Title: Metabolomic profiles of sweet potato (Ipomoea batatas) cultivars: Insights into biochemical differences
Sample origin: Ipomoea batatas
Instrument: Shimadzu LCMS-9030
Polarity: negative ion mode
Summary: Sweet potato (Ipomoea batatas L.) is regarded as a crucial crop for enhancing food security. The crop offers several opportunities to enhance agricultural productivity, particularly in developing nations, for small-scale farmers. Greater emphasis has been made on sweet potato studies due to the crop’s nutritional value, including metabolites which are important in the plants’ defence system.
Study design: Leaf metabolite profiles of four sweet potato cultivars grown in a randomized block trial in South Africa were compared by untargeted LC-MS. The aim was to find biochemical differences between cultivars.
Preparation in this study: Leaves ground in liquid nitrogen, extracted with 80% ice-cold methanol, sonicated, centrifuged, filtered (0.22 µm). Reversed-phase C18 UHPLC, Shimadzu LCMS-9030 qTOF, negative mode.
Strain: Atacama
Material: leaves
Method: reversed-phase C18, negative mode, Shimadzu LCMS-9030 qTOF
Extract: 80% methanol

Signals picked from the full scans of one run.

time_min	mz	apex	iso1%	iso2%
8.56	790.5214	9.8e2	-	-
8.56	873.5247	3.2e3	-	-
8.58	412.1928	2.1e3	-	-
8.59	470.1985	2.5e3	44	-
8.59	874.5261	1.3e3	-	-
8.59	192.9286	1.0e3	-	-
8.60	383.1901	2.4e3	41	-
8.60	402.1643	1.6e3	-	-
8.61	605.4661	1.9e3	-	-
8.64	604.4629	4.3e3	-	-
8.64	985.6128	2.9e3	-	-
8.64	975.5856	1.2e3	-	-
8.65	986.6163	1.9e3	-	-
8.71	669.4561	1.0e3	-	-
8.72	962.3966	2.0e3	-	-
8.73	960.4000	1.1e3	-	-
8.73	998.3740	1.4e3	-	-
8.74	964.3948	2.2e3	-	-
8.74	966.3935	1.8e3	-	-
8.77	515.3540	1.4e3	36	-
8.80	110.9850	1.1e3	-	-
8.81	560.4371	1.1e3	-	-
8.91	605.2781	2.3e3	-	-
8.93	606.2820	1.1e3	-	-
8.95	823.5503	1.0e3	-	-
8.96	822.5479	3.2e3	-	-
8.96	811.5151	2.3e3	-	-
8.97	813.5150	1.1e3	-	-
8.98	812.5188	1.2e3	-	-
9.05	433.3238	1.1e3	-	-
9.08	465.3051	1.8e3	-	-
9.16	145.9272	1.4e3	-	-
9.21	767.5329	1.4e3	-	-
9.33	609.3942	1.2e3	-	-
9.36	388.2940	1.1e3	-	-
9.38	387.2909	3.0e3	-	-
9.38	549.3999	1.2e3	45	-
9.48	915.6060	1.3e3	-	-
9.48	951.5837	2.9e3	59	-
9.49	953.5844	1.7e3	-	-
9.50	963.6188	2.3e3	31	-
9.51	765.5180	4.0e3	-	-
9.51	747.5031	1.3e3	-	-
9.52	746.4997	2.2e3	-	-
9.52	756.5288	2.9e3	-	-
9.53	766.5215	2.1e3	-	-
9.53	710.5234	1.0e3	-	-
9.54	757.5320	1.6e3	-	-
9.56	979.5659	1.2e3	-	-
9.56	597.3938	1.0e3	-	-
9.61	967.5657	1.5e3	-	-
9.63	923.5076	2.3e3	53	-
9.65	575.4550	2.2e3	-	-
9.67	734.4786	2.9e3	-	-
9.70	735.4820	1.5e3	43	-
9.71	616.4632	1.1e3	-	-
9.76	776.5552	1.3e3	58	-
9.80	618.4788	3.5e3	50	20
9.81	433.3459	4.1e3	-	-
9.82	787.5023	1.2e3	-	-
9.83	434.3491	1.2e3	-	-
9.96	791.5322	1.3e3	-	-
10.03	312.2054	1.1e3	-	-
10.04	611.4096	2.9e3	41	-
10.04	658.3560	1.1e3	58	-
10.05	621.4380	1.2e3	-	-
10.08	613.4084	1.3e3	42	-
10.09	798.5474	1.6e3	-	-
10.10	787.5142	1.6e3	50	-
10.10	787.6162	1.5e3	-	-
10.10	145.9278	1.3e3	-	-
10.11	824.5884	3.4e3	-	-
10.11	797.5440	3.4e3	-	-
10.12	918.5641	1.9e3	83	-
10.12	981.8087	1.5e3	83	-
10.12	982.7751	1.2e3	-	-
10.13	823.5920	3.4e3	-	-
10.13	786.6120	2.3e3	-	-
10.13	982.3282	1.7e3	-	-
10.14	983.4895	1.5e3	58	-
10.14	983.7134	1.0e3	-	-
10.14	983.8068	1.2e3	-	-
10.15	983.7593	1.8e3	-	-
10.15	982.4894	1.1e3	-	-
10.15	703.3564	2.4e3	-	-
10.15	675.3600	1.4e3	-	-
10.15	983.5257	1.0e3	-	-
10.16	985.5944	2.6e3	-	-
10.16	825.5917	1.4e3	-	-
10.16	657.3505	1.1e3	-	-
10.16	985.1096	1.0e3	-	-
10.16	937.5825	4.1e3	25	-
10.16	998.5718	2.3e3	-	-
10.16	983.7807	1.4e3	-	-
10.17	851.5226	1.5e3	67	-
10.17	982.3214	1.2e3	144	-
10.17	999.5747	1.3e3	-	-
10.17	983.0998	1.2e3	-	-
10.18	983.4487	1.1e3	-	-
10.18	982.4012	1.8e3	-	-
10.18	721.3663	1.5e3	-	-
10.19	982.5193	1.2e3	-	-
10.21	983.7813	1.4e3	-	-
10.23	983.7614	1.1e3	-	-
10.25	585.3301	9.8e2	56	-
10.25	982.4153	1.2e3	-	-
10.25	446.3772	1.8e3	-	-
10.26	905.4734	1.6e3	-	-
10.27	840.4904	2.0e3	-	-
10.34	813.4660	1.3e3	-	-
10.34	842.4964	1.1e3	-	-
10.35	812.4638	2.0e3	-	-
10.35	816.5027	1.1e3	-	-
10.35	794.5209	4.3e3	48	16
10.35	811.5168	3.1e3	-	-
10.35	824.5305	1.2e3	-	-
10.36	826.5317	4.0e3	-	-
10.36	831.4772	1.5e3	-	-
10.36	795.4621	1.0e3	56	-
10.37	775.5341	1.7e3	54	-
10.37	808.5368	2.3e3	48	-
10.38	830.4747	2.4e3	-	-
10.38	878.5018	1.0e3	-	-
10.39	827.5354	2.0e3	-	-
10.44	812.5199	1.1e3	-	-
10.46	145.9265	1.1e3	-	-
10.46	958.5842	1.2e3	-	-
10.48	957.5817	2.2e3	-	-
10.51	817.5097	9.8e2	-	-
10.56	231.9318	1.6e3	-	-
10.57	145.9284	1.2e3	-	-
10.60	789.5173	2.9e3	49	-
10.61	821.5344	1.1e3	-	-
10.61	809.4987	1.6e3	-	-
10.62	853.4902	1.2e3	-	-
10.69	145.9279	1.2e3	-	-
10.80	164.9560	9.8e2	-	-
10.82	787.5027	1.1e3	-	-
10.84	465.3054	1.1e3	-	-
10.84	737.4972	3.5e3	33	-
10.85	415.3223	2.9e3	-	-
10.88	383.3536	2.8e3	-	-
10.88	977.5999	1.7e3	-	-
10.89	989.6352	1.4e3	-	-
10.89	978.6032	1.0e3	-	-
10.90	823.5595	1.1e3	-	-
10.93	760.5599	1.3e3	50	-
10.96	784.5601	1.5e3	45	-
10.97	112.9853	1.9e3	-	-
10.99	813.4846	1.0e3	-	-
11.01	819.5284	3.2e3	62	25
11.02	809.4992	1.0e3	-	-
11.06	973.5680	3.4e3	55	-
11.07	975.5688	1.8e3	-	-
11.07	742.5488	1.1e3	-	-
11.08	937.5923	1.4e3	-	-
11.12	691.4358	1.2e3	-	-
11.19	153.8684	1.2e3	-	-
11.22	199.8048	1.1e3	-	-
11.23	197.8078	2.4e3	-	-
11.23	195.8108	1.9e3	-	-
11.23	155.8655	1.0e3	-	-
11.28	174.9559	2.1e3	-	-
11.30	170.8330	3.1e3	-	-
11.31	174.8283	1.2e3	-	-
11.31	271.8349	1.1e3	-	-
11.32	168.8360	1.9e3	-	-
11.34	172.8305	2.7e3	-	-
11.34	257.8207	1.2e3	-	-
11.35	271.8349	1.1e3	-	-
11.36	255.8240	1.2e3	-	-
11.41	219.8455	9.8e2	-	-
11.42	162.8389	2.3e3	-	-
11.44	160.8418	2.3e3	-	-
11.46	207.8366	2.2e3	-	-
11.49	215.8685	2.2e3	-	-
11.49	205.8397	2.2e3	-	-
11.50	320.8866	1.3e3	-	-
11.51	206.9727	1.4e3	-	-
11.52	234.7616	3.3e3	-	-
11.53	225.8972	1.7e3	-	-
11.54	191.9312	1.0e3	-	-
11.54	230.7663	2.5e3	-	-
11.55	318.7990	1.2e3	-	-
11.55	217.8655	1.9e3	-	-
11.55	335.8625	1.5e3	-	-
11.56	316.8019	1.7e3	-	-
11.56	337.8617	1.5e3	-	-
11.56	196.8856	3.5e3	-	-
11.56	426.8003	9.8e2	-	-
11.56	338.8624	1.9e3	-	-
11.56	482.7901	1.4e3	-	-
11.56	211.9179	1.1e3	-	-
11.56	474.7742	1.1e3	-	-
11.57	342.8187	3.4e3	-	-
11.57	264.8741	1.3e3	-	-
11.57	404.8470	1.6e3	-	-
11.58	410.8069	1.5e3	-	-
11.58	170.8706	1.3e3	-	-
11.58	352.8540	2.3e3	-	-
